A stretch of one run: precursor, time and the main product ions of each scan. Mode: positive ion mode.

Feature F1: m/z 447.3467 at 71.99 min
> 289.0828,100
> 141.0813,60
> 307.1746,25
> 85.0846,17
> 99.0847,15
> 148.9926,5
> 431.1309,4
> 429.4547,3
> 83.1111,2
> 430.3117,1
> 167.0450,1

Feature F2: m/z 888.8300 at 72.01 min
> 605.6375,100
> 604.6680,94
> 603.6963,68
> 589.6120,58
> 871.9329,35
> 606.6724,29
> 871.0887,20
> 631.7421,11
> 632.6982,9
> 577.7252,6
> 575.7195,6
> 615.5798,5
> 591.7106,5
> 617.7665,4
> 564.6971,4
> 630.7075,4
> 563.7002,4
> 578.7549,3
> 565.7584,3
> 629.7614,3
> 870.0674,3
> 601.6887,3

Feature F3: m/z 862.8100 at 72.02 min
> 563.5823,100
> 577.7335,58
> 589.7166,54
> 605.6693,44
> 578.6492,38
> 845.9604,37
> 604.7223,32
> 844.9247,30
> 603.6990,28
> 579.6895,27
> 594.7312,15
> 591.6258,14
> 538.7208,12
> 606.8431,12
> 580.7153,11
> 575.7006,9
> 534.7476,9
> 565.5794,9
> 549.6572,8
> 593.7323,8
> 617.7717,7
> 533.7318,5

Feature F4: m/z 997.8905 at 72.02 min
> 745.5135,100
> 233.0564,45
> 793.6909,42
> 442.5286,36
> 586.8683,33
> 197.8311,33

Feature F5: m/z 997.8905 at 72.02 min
> 980.1107,100
> 981.1583,89
> 745.7627,25
> 746.6335,22
> 603.7922,19
> 729.6276,18
> 940.2047,15
> 617.6328,14
> 923.9967,14
> 938.2341,13
> 678.9014,12
> 642.6533,12
> 698.7451,12
> 491.3671,12
> 677.8906,10
> 654.6981,10
> 645.7182,10
> 668.7276,10
> 631.7983,10
> 905.9847,9
> 809.1471,8
> 784.0778,8

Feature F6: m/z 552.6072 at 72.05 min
> 534.7009,100
> 296.3664,56
> 535.7008,56
> 272.2970,21
> 338.3768,11
> 356.4248,11
> 297.3453,9
> 300.3177,8

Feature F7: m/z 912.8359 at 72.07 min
> 629.6940,100
> 630.6756,52
> 896.9840,40
> 896.0022,30
> 631.6737,19
> 555.6151,11
> 657.7347,11
> 573.6861,8
> 603.7300,8
> 629.0055,7
> 656.7389,7
> 605.6682,5
> 590.6450,5
> 341.4134,4
> 266.3181,4
> 655.7535,4
> 895.2523,4
> 589.6835,4
> 614.6964,4
> 562.6952,3
> 604.7801,3
> 601.7001,3

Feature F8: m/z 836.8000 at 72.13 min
> 537.7200,100
> 563.6129,93
> 819.8386,86
> 777.4509,76
> 818.8063,74
> 577.6789,68
> 565.6035,46
> 591.6967,45
> 551.6140,40
> 802.0221,22
> 549.6373,22
> 778.6322,17
> 723.9203,17
> 801.0814,16
> 535.5902,15
> 523.4789,12
> 578.7416,9
> 579.6864,9
> 653.7642,8
> 436.4234,8
> 568.8808,8
> 355.2371,8

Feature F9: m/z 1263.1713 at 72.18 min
> 1245.5057,100
> 701.8761,79
> 658.6048,76
> 700.6883,72
> 650.6615,66
> 1244.6854,32
> 651.6442,25
> 1233.1637,23
> 702.7410,21
> 650.0045,17
> 1205.1455,14
> 898.1388,14
> 570.7651,13
> 730.6030,13
> 716.0857,13
> 979.0482,12
> 308.1530,12
> 1145.5712,11
> 1208.7820,11
> 1175.1078,10
> 652.7737,10
> 909.6989,10

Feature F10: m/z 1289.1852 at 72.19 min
> 701.6843,100
> 700.8350,55
> 1272.4628,38
> 650.5984,15
> 729.8505,12
> 702.7297,11
> 1232.6143,10
> 686.7217,10
> 728.7905,10
> 652.4998,10
> 703.7313,9
> 651.5267,7
> 1090.9724,7
> 634.8444,6
> 988.9524,6
> 659.7701,6
> 562.4565,6
> 544.5341,6
> 1254.2089,5
> 543.3008,5
> 1242.8337,5
> 1212.7264,5

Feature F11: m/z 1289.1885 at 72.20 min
> 700.6898,100
> 701.6046,24
> 728.7747,21
> 1271.5328,20
> 702.7106,12
> 650.6509,10
> 658.6808,9
> 1090.0005,9
> 543.4324,5
> 1272.3872,5
> 1270.8928,5
> 686.7760,5
> 1231.0374,5
> 742.7379,5
> 907.7866,4
> 714.7281,4
> 672.3530,4
> 1054.3779,4
> 725.7590,3
> 1243.6177,3
> 769.0067,3
> 620.7041,3

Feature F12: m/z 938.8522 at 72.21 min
> 655.6793,100
> 921.9751,23
> 681.6884,8
> 266.2871,5
> 654.8579,4
> 656.6580,3
> 653.6619,3
> 921.0378,3
> 627.6781,3
> 615.6733,3
> 587.6697,2
> 589.7330,2
> 680.8235,2
> 639.7204,1
> 629.6691,1
> 628.6328,1
> 920.0621,1
> 657.6061,1

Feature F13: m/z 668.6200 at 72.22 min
> 650.5714,100
> 371.4196,99
> 369.3594,64
> 651.6653,35
> 610.4075,25
> 608.6857,21
> 311.3294,17
> 283.3257,14
> 593.0560,12
> 607.7047,12
> 550.8288,9
> 412.3160,9
> 633.9305,8
> 660.6379,8
> 566.7640,7
> 623.8528,7
> 632.6833,7
> 513.7349,6
> 549.8084,6
> 606.6026,6
> 580.6639,6
> 352.3975,6

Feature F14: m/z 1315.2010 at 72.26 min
> 701.6750,100
> 700.6431,90
> 729.5989,63
> 728.6660,45
> 1298.4453,41
> 687.7476,28
> 703.7965,27
> 741.9272,25
> 1304.4507,24
> 603.4686,24
> 702.5676,23
> 713.6851,19
> 980.5778,19
> 621.8036,17
> 881.9424,15
> 1228.1467,15
> 707.6941,14
> 976.1854,14
> 970.0638,12
> 1297.7811,12
> 956.0989,12
> 615.8356,11

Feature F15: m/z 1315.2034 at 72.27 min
> 700.7631,100
> 728.7805,85
> 1297.1278,35
> 754.7144,23
> 784.9137,22
> 701.6590,19
> 742.7908,11
> 755.5666,11
> 313.1640,10
> 709.7432,9
> 1253.5823,9
> 686.6879,9
> 1297.9308,9
> 715.6486,8
> 1175.4993,8
> 775.0920,7
> 1257.4207,7
> 730.7214,7
> 1271.3419,7
> 518.2816,7
> 704.7723,7
> 912.9216,7

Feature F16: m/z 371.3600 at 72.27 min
> 244.2424,100
> 245.2409,85
> 259.2543,79
> 289.3114,76
> 260.2937,67
> 234.2461,55
> 204.2025,55
> 275.3438,52
> 216.1852,52
> 261.3189,52
> 205.2126,41
> 162.1683,38
> 230.2025,38
> 258.2589,38
> 148.1229,37
> 190.1855,36
> 217.2074,34
> 150.1625,32
> 161.1510,31
> 176.1942,30
> 136.1622,29
> 220.2196,27

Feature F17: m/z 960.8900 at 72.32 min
> 660.7480,100
> 661.7070,99
> 943.9984,69
> 604.6782,51
> 632.6981,49
> 633.6874,44
> 605.6560,42
> 659.7688,37
> 603.6858,18
> 631.7177,17
> 943.0411,14
> 658.7341,7
> 925.9908,7
> 576.7321,4
> 689.7366,4
> 635.7709,4
> 577.7435,4
> 634.6761,4
> 662.6580,3
> 687.7716,3
> 688.7408,3
> 606.6870,3

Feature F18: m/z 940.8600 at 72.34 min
> 657.7075,100
> 656.7213,78
> 924.0336,69
> 655.7185,37
> 923.1968,22
> 683.7534,18
> 589.6693,14
> 641.6827,11
> 682.7577,11
> 922.0939,9
> 629.7416,8
> 658.6946,7
> 654.6637,5
> 617.7524,5
> 628.7122,4
> 267.3250,4
> 603.7028,4
> 615.6814,4
> 616.7956,3
> 681.8665,3
> 630.7900,3
> 883.0699,3

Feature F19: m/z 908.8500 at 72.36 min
> 607.6493,100
> 606.6915,83
> 609.6588,28
> 608.6528,26
> 605.6885,25
> 635.7009,17
> 634.6813,13
> 891.9512,12
> 580.6479,11
> 581.7068,11
> 579.6499,7
> 578.6290,5
> 552.6429,3
> 633.7086,3
> 553.7061,3
> 890.9178,3
> 625.6729,3
> 663.7137,2
> 577.6887,2
> 662.7495,1
> 551.5881,1
> 626.6675,1

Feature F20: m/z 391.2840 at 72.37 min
> 279.1508,100
> 149.0200,81
> 113.0896,29
> 261.0267,19
> 167.0212,16
> 331.1043,2
> 279.9462,2
> 259.2552,1
> 374.2885,1

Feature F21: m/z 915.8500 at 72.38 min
> 899.0104,100
> 658.7910,86
> 659.7754,75
> 631.7086,61
> 898.1215,44
> 633.7180,32
> 605.7299,23
> 616.7719,20
> 657.7068,17
> 564.7585,17
> 648.8490,14
> 649.7809,14
> 590.7024,12
> 630.7175,11
> 897.0557,11
> 615.7664,11
> 563.6257,10
> 632.8013,10
> 656.7873,9
> 577.7191,8
> 629.7700,7
> 603.7532,7

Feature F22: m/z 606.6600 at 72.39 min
> 588.7155,100
> 356.4261,58
> 265.2584,48
> 300.3469,48
> 266.2820,33
> 267.2715,28
> 589.7710,23
> 321.2844,16
> 247.2613,16
> 268.2232,14

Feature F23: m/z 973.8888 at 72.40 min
> 957.0360,100
> 956.1315,99
> 674.7485,40
> 955.0990,33
> 939.1196,31
> 913.8298,22
> 673.7288,21
> 672.7671,17
> 603.7211,17
> 646.7256,17
> 659.7544,14
> 671.7577,14
> 675.7659,13
> 632.8606,12
> 607.8679,11
> 621.7333,10
> 647.7263,10
> 648.7860,10
> 622.7587,10
> 631.9556,10
> 602.7365,9
> 604.7384,9

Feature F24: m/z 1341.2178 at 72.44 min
> 700.7929,100
> 728.6110,73
> 1323.3713,55
> 701.7684,34
> 1281.3887,33
> 1298.5920,31
> 742.7803,31
> 891.2860,29
> 757.0478,27
> 1085.0536,26
> 1089.0824,24
> 754.7715,23
> 1311.9216,21
> 715.6712,20
> 957.8622,18
> 1139.3346,18
> 809.0321,18
> 1169.4165,18
> 1287.5591,17
> 1305.3730,16
> 1051.2665,16
> 740.6399,15

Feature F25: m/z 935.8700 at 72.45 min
> 634.7267,100
> 633.7370,84
> 635.7264,72
> 607.7198,71
> 636.7338,59
> 919.0453,54
> 608.7007,48
> 606.7261,44
> 632.7433,43
> 579.6593,23
> 661.7592,22
> 662.7720,20
> 605.7105,17
> 580.6869,14
> 578.6752,13
> 609.6998,11
> 660.7448,9
> 918.0724,8
> 653.7666,7
> 631.8103,7
> 610.7300,6
> 604.7211,5

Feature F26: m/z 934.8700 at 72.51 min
> 633.7113,100
> 632.7073,81
> 635.6945,71
> 634.7110,63
> 607.6791,56
> 606.6765,49
> 917.9985,44
> 605.6572,26
> 661.7196,23
> 631.7012,20
> 578.6556,18
> 660.7217,16
> 579.6438,16
> 608.6820,16
> 609.6841,14
> 604.6905,11
> 577.6329,8
> 662.7192,6
> 917.1799,5
> 663.7133,5
> 550.6265,4
> 659.7467,4

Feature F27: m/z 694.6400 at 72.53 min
> 676.8372,100
> 677.7776,92
> 370.3848,73
> 369.4288,38
> 371.4153,35
> 634.4951,23
> 658.6702,20
> 636.6943,19
> 638.5854,19
> 659.7523,14
> 650.6539,14
> 676.0781,13
> 577.0225,11
> 685.9736,11
> 384.4287,11
> 574.9190,11
> 560.6813,10
> 579.5773,10
> 357.3528,10
> 620.6613,9
> 663.5720,8
> 594.8627,8

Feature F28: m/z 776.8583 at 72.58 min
> 759.9241,100
> 759.0059,36
> 370.4485,6
> 757.7894,3
> 591.5784,2
> 716.9124,2
> 211.2084,2
> 733.6831,2
> 184.0899,2
> 520.6719,1
> 718.6843,1
> 732.8965,1
> 197.1023,1
> 153.1497,1
> 253.3077,1
> 167.1865,1
> 652.7546,1
> 653.7035,1

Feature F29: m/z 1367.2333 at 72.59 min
> 1350.6021,100
> 784.9948,54
> 756.4978,42
> 1128.2788,42
> 785.8539,41
> 1308.4280,37
> 742.7797,33
> 1117.1562,32
> 1340.6105,23
> 743.8152,20
> 781.8899,20
> 765.1353,20
> 739.9371,19
> 687.7961,19
> 1243.5521,18
> 757.5811,18
> 1005.0228,18
> 1007.8290,17
> 1086.3103,16
> 1325.5587,16
> 1294.3175,15
> 763.7572,15

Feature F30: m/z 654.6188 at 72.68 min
> 636.7612,100
> 637.6400,48
> 596.7140,24
> 619.6521,15
> 369.4320,12
> 599.3176,12
> 398.4215,12
> 594.5624,12
> 618.6636,11
> 595.3911,8
> 578.7967,8
> 577.5625,6
> 562.6606,6
> 581.4351,6
> 381.3689,6
> 537.8207,6
> 612.6234,6
> 638.6707,6
> 516.5740,6
> 145.1180,6
> 494.5367,6
> 367.4375,6

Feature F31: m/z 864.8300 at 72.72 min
> 591.7077,100
> 565.6871,64
> 577.6917,56
> 846.9590,50
> 847.8839,43
> 579.7496,25
> 551.7173,20
> 563.6792,19
> 805.8220,13
> 564.6265,13
> 605.7110,12
> 607.6519,9
> 606.6763,9
> 578.6411,9
> 828.6862,9
> 619.7586,8
> 806.8801,7
> 804.8091,6
> 590.6396,6
> 580.7257,5
> 689.9114,5
> 552.6593,5

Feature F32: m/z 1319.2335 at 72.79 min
> 1302.4711,100
> 701.6879,34
> 742.8158,32
> 784.8208,16
> 715.7877,16
> 1303.1318,16
> 743.9823,15
> 760.8255,9
> 1142.4551,8
> 1259.5643,8
> 1290.5413,7
> 1190.3058,7
> 680.7134,6
> 667.7987,5
> 732.7317,5
> 715.0150,5
> 844.8140,4
> 729.7501,4
> 730.6144,4
> 1094.4965,4
> 1033.7202,4
> 1258.4315,3

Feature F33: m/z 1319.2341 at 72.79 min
> 714.7787,100
> 742.7844,76
> 740.7083,59
> 1300.8729,46
> 758.7178,44
> 921.7233,36
> 938.0790,35
> 981.0721,34
> 756.7124,32
> 732.7360,32
> 743.8973,31
> 680.7982,31
> 907.5900,28
> 757.8710,25
> 700.6704,25
> 900.0447,22
> 731.9115,21
> 954.3813,15
> 760.7206,15
> 1301.9183,14
> 704.6530,13
> 706.8602,10

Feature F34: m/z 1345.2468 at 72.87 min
> 785.8572,100
> 784.8202,82
> 742.8108,33
> 743.8177,27
> 1328.5073,26
> 740.6847,10
> 715.4814,5
> 1329.5266,4
> 1303.8534,4
> 744.7348,4
> 1327.7042,4
> 1106.1796,3
> 741.8021,3
> 1244.6124,3
> 771.8474,3
> 786.7609,3
> 712.3865,3
> 1081.2385,2
> 1317.7135,2
> 759.8578,2
> 1006.1744,2
> 1286.7843,2

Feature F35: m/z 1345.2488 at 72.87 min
> 784.6367,100
> 742.5914,28
> 1158.6915,13
> 1261.1919,8
> 106.8921,7
> 237.9170,7
> 926.3234,6
> 265.0201,6
> 1157.7178,6
> 153.1171,6
> 123.8330,6
> 182.0345,5
> 110.1450,5
> 190.9133,5
> 687.6842,5
> 471.3651,5
> 215.9520,5
> 971.3114,5
> 234.1483,4
> 1075.7233,4

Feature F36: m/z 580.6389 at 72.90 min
> 562.7535,100
> 563.7372,67
> 352.4362,9

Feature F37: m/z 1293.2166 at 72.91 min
> 1276.6979,100
> 1041.9878,63
> 1020.9872,33
> 1040.7994,26
> 1013.0846,25
> 1099.0131,25
> 1241.4275,22
> 1113.1268,21
> 1083.3590,20
> 1081.9054,17
> 1277.5880,17
> 950.0422,15
> 1273.3477,15
> 1239.3025,14
> 1136.1669,14
> 982.1223,13
> 1224.3423,13
> 1042.9479,13
> 1258.9174,13
> 811.8242,12
> 1110.0577,12
> 681.7717,12

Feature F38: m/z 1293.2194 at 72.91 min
> 1275.5548,100
> 704.7259,46
> 1042.2273,40
> 1238.3678,37
> 1083.7726,30
> 1205.5410,28
> 589.5555,23
> 1039.8179,23
> 928.2957,23
> 650.4577,22
> 1258.6886,21
> 1056.2139,21
> 925.0457,19
> 1261.3126,19
> 1055.1571,19
> 1274.5297,19
> 1256.3973,18
> 742.8013,17
> 1053.2341,17
> 1233.7875,15
> 605.7341,14
> 1131.7152,13

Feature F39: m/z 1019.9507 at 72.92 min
> 369.3963,100
> 737.8379,48
> 651.7099,45
> 689.7519,24
> 731.8915,24
> 649.7323,19
> 743.8566,15
> 1002.2245,13
> 697.8414,13
> 703.8475,12
> 717.8241,11
> 663.6959,10
> 723.8175,10
> 637.8497,7
> 771.8794,7
> 370.0164,6
> 811.8770,6
> 757.8615,5
> 363.4435,5
> 652.3450,5
> 745.8475,5
> 709.9679,4

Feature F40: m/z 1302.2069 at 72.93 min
> 715.7970,100
> 714.7887,93
> 1284.3661,51
> 742.7855,51
> 740.7344,47
> 1285.2098,43
> 712.6884,32
> 961.1003,31
> 1271.4645,28
> 716.9407,26
> 741.8850,26
> 1242.3833,24
> 1228.2931,23
> 700.6447,22
> 743.6781,19
> 771.7755,17
> 990.5061,17
> 1258.7307,16
> 1047.3751,15
> 1257.7427,14
> 726.3102,14
> 1192.4714,14

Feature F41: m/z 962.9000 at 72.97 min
> 663.7440,100
> 662.7363,95
> 661.7354,67
> 946.0361,63
> 578.6487,60
> 689.7565,55
> 660.7623,47
> 606.6715,46
> 579.6443,42
> 688.7444,39
> 607.6703,33
> 577.6323,23
> 605.6387,23
> 635.7178,18
> 634.7052,18
> 945.2455,15
> 659.7469,14
> 604.6802,13
> 633.6926,11
> 550.6090,10
> 687.7900,10
> 691.7669,9

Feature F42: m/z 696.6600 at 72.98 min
> 370.3512,100
> 371.3721,61
> 678.5806,49
> 369.4166,49
> 679.5858,34
> 636.7044,10
> 638.5355,10
> 661.8410,6
> 648.6604,6
> 577.8374,6
> 578.8764,5
> 329.1819,4
> 599.7643,4
> 680.4917,4
> 622.1486,3
> 584.6516,3
> 510.0497,3
> 637.5490,3
> 440.3983,3
> 684.9069,3
> 312.3170,3
> 633.7397,3

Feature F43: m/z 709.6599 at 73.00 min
> 691.7078,100
> 692.6343,67
> 664.6437,55
> 578.7738,42
> 590.8322,27
> 649.4160,23
> 651.6008,22
> 687.4268,19
> 700.5786,18
> 375.3430,17
> 622.8218,17
> 666.5098,15
> 371.3642,14
> 690.9634,14
> 693.6931,13
> 294.3026,13
> 607.6152,13
> 368.3328,13
> 615.5555,13
> 370.1710,12
> 605.9610,11
> 591.8062,11

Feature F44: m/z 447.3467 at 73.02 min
> 289.1550,100
> 141.0887,64
> 307.2416,31
> 99.0897,12
> 149.0762,4
> 287.9720,4
> 431.3028,3
> 430.4120,2
> 429.4584,2
> 287.0095,2
> 306.3495,1

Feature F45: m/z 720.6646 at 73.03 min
> 184.0736,100
> 254.8303,7
> 338.3795,7
> 461.2200,6
> 106.8931,6
> 328.8366,6
> 342.9053,6
> 515.3384,5
> 508.4795,5
> 285.0325,5
> 322.3158,5
> 334.1367,5
> 691.1890,5
> 334.1116,5

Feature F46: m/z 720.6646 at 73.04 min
> 369.4030,100
> 703.7646,20
> 702.7905,8
> 701.9817,3
> 660.7838,2
> 370.2634,2
> 579.7424,2
> 685.8955,1
> 184.0566,1
> 662.6428,1

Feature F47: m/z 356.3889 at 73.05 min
> 338.4187,100
> 339.3680,22
> 296.2929,8
> 268.1471,3
> 311.3092,3
> 298.0973,3
> 310.3138,3
> 314.2072,2
> 313.2342,2
> 238.2644,2
> 297.2592,2
> 255.2922,2
> 243.1916,2
> 240.2947,1
> 312.3180,1
> 224.2578,1
> 141.0560,1
> 321.1990,1
> 295.2506,1
> 285.3431,1
> 157.8164,1
> 301.3726,1

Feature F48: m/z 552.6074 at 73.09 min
> 356.4193,100
> 534.7044,20
> 535.7155,11
> 398.4861,2
> 496.3688,2
> 357.2238,2
> 297.3642,2

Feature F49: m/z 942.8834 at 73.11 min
> 926.0431,100
> 659.7370,82
> 591.7332,40
> 925.2034,32
> 657.7590,22
> 685.7020,18
> 603.6917,17
> 643.7175,15
> 924.1248,12
> 659.0242,7
> 641.7111,7
> 617.7493,7
> 615.7385,6
> 907.5021,5
> 605.7328,5
> 631.7281,5
> 686.7703,5
> 656.7639,4
> 266.3263,4
> 645.7785,4
> 619.6669,4
> 629.6624,4

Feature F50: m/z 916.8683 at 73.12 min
> 660.7817,100
> 901.0144,72
> 900.0493,49
> 618.7742,48
> 661.8086,44
> 883.0950,28
> 604.6724,25
> 617.6889,21
> 593.6306,21
> 634.7697,19
> 566.7202,18
> 592.6917,18
> 589.8242,17
> 632.7926,16
> 603.7021,14
> 648.7761,14
> 633.7932,12
> 659.7463,12
> 630.9984,12
> 649.7281,10
> 565.7305,10
> 616.8224,10

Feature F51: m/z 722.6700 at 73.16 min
> 370.3915,100
> 705.6628,82
> 371.4014,62
> 369.4228,40
> 704.7078,37
> 663.5754,9
> 706.5980,8
> 662.8533,8
> 664.7028,4
> 635.0717,4
> 646.8099,4
> 625.6852,4
> 662.1564,4
> 687.7386,4
> 596.5269,3
> 467.5220,3
> 675.6700,3
> 595.0546,3
> 367.4039,3
> 436.5259,3
> 599.6747,3
> 372.3314,2

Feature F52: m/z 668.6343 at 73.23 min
> 668.6330,100
> 369.4000,96
> 650.7258,41
> 651.7581,22
> 633.4879,7
> 608.8480,7
> 481.4411,6
> 550.6960,5
> 415.1102,5
> 596.6894,5
> 416.8032,5
> 590.6960,5
> 652.5599,5
> 296.3044,4
> 580.9436,4
> 468.4176,4
> 368.4242,4
> 499.0169,3
> 207.0906,3
> 559.5558,3
> 632.4630,3
> 282.3548,3

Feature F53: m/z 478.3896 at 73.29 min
> 460.4297,100
> 461.4291,35
> 418.3399,21
> 420.1344,17
> 419.3406,11
> 391.3773,10
> 436.2170,10
> 443.3006,9
> 442.3828,8
> 433.4544,7
> 360.7534,6
> 432.4080,6
> 434.2465,5
> 447.4596,5
> 469.8206,5
> 385.1890,5
> 367.2556,4
> 123.0758,4
> 437.2120,4
> 392.2637,4
> 448.4735,3
> 420.9199,3

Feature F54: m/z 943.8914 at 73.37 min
> 928.0728,100
> 645.7423,67
> 927.1844,49
> 617.6893,25
> 926.4536,24
> 688.9084,23
> 659.8653,22
> 603.6746,17
> 589.7539,16
> 631.7764,16
> 671.7430,14
> 885.0912,14
> 619.6853,13
> 643.7363,13
> 673.8206,12
> 658.7723,10
> 660.8005,8
> 591.7538,8
> 647.8354,8
> 605.7482,7
> 910.1017,7
> 887.1324,6

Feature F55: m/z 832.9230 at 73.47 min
> 832.9216,100
> 576.6444,17
> 814.9114,14
> 520.5811,12
> 590.6605,11
> 184.0734,7
> 548.6147,2
> 534.5980,2
> 296.3313,2
> 562.6266,2
> 282.3160,2
> 594.6537,1
> 352.3945,1
> 580.6389,1
> 618.6927,1
> 506.5676,1
> 524.5776,1
> 815.9017,1
> 109.1015,1
> 268.2989,1

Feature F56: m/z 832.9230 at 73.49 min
> 816.0009,100
> 815.0332,78
> 576.8310,14
> 355.1776,10
> 520.6577,9
> 772.6982,8
> 590.8347,7
> 356.1428,6
> 788.8975,5

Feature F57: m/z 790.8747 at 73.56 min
> 790.8730,100
> 184.0735,40
> 534.5981,40
> 772.8638,14
> 185.0773,9
> 296.3318,7
> 535.6013,4
> 562.6315,4
> 520.5820,4
> 538.5927,3
> 186.0779,3
> 300.3268,3
> 125.0000,2
> 592.6757,2
> 506.5652,2
> 282.3157,2
> 121.0285,2
> 773.8730,1
> 478.5353,1
> 97.1012,1
> 294.3191,1
> 179.1040,1

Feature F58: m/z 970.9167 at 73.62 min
> 109.1017,100
> 184.0744,96
> 95.0857,92
> 123.1167,73
> 97.1009,73
> 124.9603,47
> 137.1325,46
> 266.9413,43
> 810.6583,41
> 371.1758,41
> 585.2296,39
> 755.2893,37
> 785.5810,37
> 620.3010,36
> 160.1871,36
> 582.3989,36
> 430.8857,35
> 654.3403,33
> 106.0835,31
> 106.0797,29

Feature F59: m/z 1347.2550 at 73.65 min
> 1330.5294,100
> 742.8504,58
> 743.8468,47
> 787.8944,46
> 1331.4625,20
> 770.9675,19
> 785.9177,17
> 1288.2500,17
> 1302.8043,16
> 759.8977,16
> 1231.8827,12
> 798.9174,11
> 771.8386,10
> 1274.4935,10
> 760.8379,7
> 1312.7603,7
> 1180.3116,7
> 1260.5480,7
> 1045.8875,7
> 786.9033,7
> 1104.3745,7
> 766.2250,6

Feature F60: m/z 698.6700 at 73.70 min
> 581.7221,100
> 680.6532,96
> 681.5726,56
> 369.3011,31
> 370.3368,30
> 639.3383,16
> 331.2997,16
> 640.5049,15
> 553.7022,15
> 638.3571,15
> 580.8144,15
> 221.1050,13
> 567.7618,10
> 682.7104,9
> 295.1752,9
> 664.7408,8
> 414.4380,8
> 655.7358,7
> 624.9577,7
> 662.7264,7
> 330.2363,7
> 610.8718,6

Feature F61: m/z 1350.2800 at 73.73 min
> 1332.5125,100
> 737.8281,26
> 1290.6274,25
> 1331.4784,20
> 745.8782,19
> 789.9518,16
> 629.8846,16
> 1292.5978,16
> 1287.5822,16
> 646.7162,15
> 1314.6945,15
> 1016.3121,15
> 1288.7821,14
> 1308.2830,13
> 773.7708,12
> 1202.6382,12
> 766.1840,12
> 1079.2627,11
> 1217.0704,11
> 1203.5494,10
> 1044.4175,10
> 1276.7357,10

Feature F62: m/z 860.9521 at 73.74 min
> 860.9460,100
> 184.0735,15
> 370.3666,9
> 636.6949,7
> 486.7789,5
> 112.0098,5
> 557.5656,4
> 333.7406,4
> 317.1478,4
> 530.7469,4
> 443.0279,4
> 142.1457,4
> 227.8928,4
> 230.2351,4
> 323.7906,4

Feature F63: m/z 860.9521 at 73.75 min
> 843.9868,100
> 842.9546,34
> 816.5703,4
> 575.7014,3
> 802.8965,3
> 800.8621,2
> 826.1036,2
> 824.9539,2
> 844.6683,2
> 592.8231,2
> 603.7645,2
> 589.6331,2
> 608.1892,2
> 577.7584,2
> 593.7806,2
> 828.9209,2
> 609.4028,2
> 563.6707,2
> 740.4359,1
> 183.2080,1
> 604.7465,1
> 538.7831,1

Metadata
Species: Homo sapiens
Acquired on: LTQ Orbitrap Velos
Study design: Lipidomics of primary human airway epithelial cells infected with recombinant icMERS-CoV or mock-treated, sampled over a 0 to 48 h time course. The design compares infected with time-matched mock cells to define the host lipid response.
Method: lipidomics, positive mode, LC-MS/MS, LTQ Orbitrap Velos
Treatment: icMERS-CoV infection
Extract: MPLEx chloroform/methanol, lipid phase
Material: primary human airway epithelial cells
Time: 12 h
Project: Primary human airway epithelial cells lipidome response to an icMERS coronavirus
